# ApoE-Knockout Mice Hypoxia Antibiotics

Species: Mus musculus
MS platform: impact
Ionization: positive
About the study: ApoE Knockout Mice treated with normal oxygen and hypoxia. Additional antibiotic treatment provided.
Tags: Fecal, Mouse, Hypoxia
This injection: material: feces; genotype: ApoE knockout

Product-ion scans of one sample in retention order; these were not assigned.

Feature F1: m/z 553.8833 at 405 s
mz=553.8832 int=999
mz=173.1526 int=77
mz=371.2397 int=37
mz=369.2586 int=34
mz=429.2826 int=30
mz=505.3326 int=27
mz=311.2188 int=26
mz=117.0924 int=26
mz=550.6242 int=24
mz=174.1559 int=23

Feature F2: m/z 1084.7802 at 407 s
mz=1084.7802 int=999
mz=173.1543 int=184
mz=1080.8479 int=94
mz=290.2356 int=71
mz=115.1116 int=69
mz=117.0889 int=65
mz=232.1975 int=63
mz=888.6136 int=63
mz=1081.8408 int=44
mz=754.5120 int=42

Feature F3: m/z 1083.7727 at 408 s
mz=1083.7753 int=999
mz=1079.8215 int=117
mz=116.1126 int=102
mz=1080.8352 int=95
mz=117.0910 int=83
mz=98.0858 int=74
mz=184.0762 int=72
mz=754.5354 int=72
mz=173.1521 int=57

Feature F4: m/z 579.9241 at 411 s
mz=173.1559 int=999
mz=389.2544 int=532
mz=117.0887 int=486
mz=447.3136 int=486
mz=313.1966 int=476
mz=388.2599 int=448
mz=387.2778 int=439
mz=429.2776 int=401
mz=255.1552 int=392
mz=176.1313 int=383

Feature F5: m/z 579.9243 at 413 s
mz=173.1534 int=999
mz=115.1107 int=388
mz=231.1973 int=350
mz=117.0900 int=290
mz=175.1330 int=228
mz=233.1767 int=225
mz=429.2818 int=194
mz=487.3205 int=194
mz=371.2471 int=174
mz=485.3457 int=160

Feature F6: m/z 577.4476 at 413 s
mz=173.1518 int=999
mz=115.1109 int=463
mz=117.0909 int=443
mz=231.1946 int=329
mz=175.1318 int=294
mz=233.1721 int=253
mz=371.2393 int=244
mz=369.2587 int=226
mz=429.2755 int=198
mz=427.3068 int=171

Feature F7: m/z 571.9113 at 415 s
mz=173.1517 int=999
mz=429.2824 int=530
mz=117.0873 int=398
mz=369.2612 int=382
mz=371.2409 int=382
mz=115.1097 int=352
mz=427.3087 int=318
mz=175.1348 int=305
mz=174.1555 int=284
mz=387.2672 int=262

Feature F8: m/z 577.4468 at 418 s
mz=173.1525 int=999
mz=115.1108 int=556
mz=117.0896 int=452
mz=175.1315 int=230
mz=231.1946 int=188
mz=233.1732 int=180
mz=311.2195 int=130
mz=429.2816 int=127
mz=371.2373 int=119
mz=174.1564 int=116

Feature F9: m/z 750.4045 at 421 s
mz=184.0722 int=999
mz=709.3797 int=866
mz=711.3784 int=565
mz=146.9810 int=516
mz=710.3834 int=476
mz=571.4689 int=259
mz=695.4601 int=214
mz=549.4887 int=193
mz=712.3846 int=180
mz=185.0754 int=132

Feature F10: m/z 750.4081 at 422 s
mz=709.3815 int=999
mz=184.0730 int=717
mz=711.3811 int=531
mz=710.3848 int=506
mz=146.9821 int=246
mz=571.4704 int=189
mz=712.3780 int=181
mz=695.4598 int=151
mz=549.4835 int=114
mz=185.0780 int=110

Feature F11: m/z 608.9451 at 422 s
mz=115.1126 int=999
mz=264.2685 int=865
mz=173.1543 int=803
mz=311.2231 int=722
mz=340.3610 int=687
mz=268.3000 int=669
mz=117.0899 int=508
mz=231.1963 int=482
mz=236.2382 int=464
mz=369.2595 int=455

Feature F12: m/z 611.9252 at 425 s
mz=611.9248 int=999
mz=173.1523 int=84
mz=311.2215 int=42
mz=231.1941 int=39
mz=117.0889 int=32
mz=369.2600 int=32
mz=485.3486 int=29
mz=282.2726 int=28
mz=429.2738 int=28
mz=503.3519 int=26
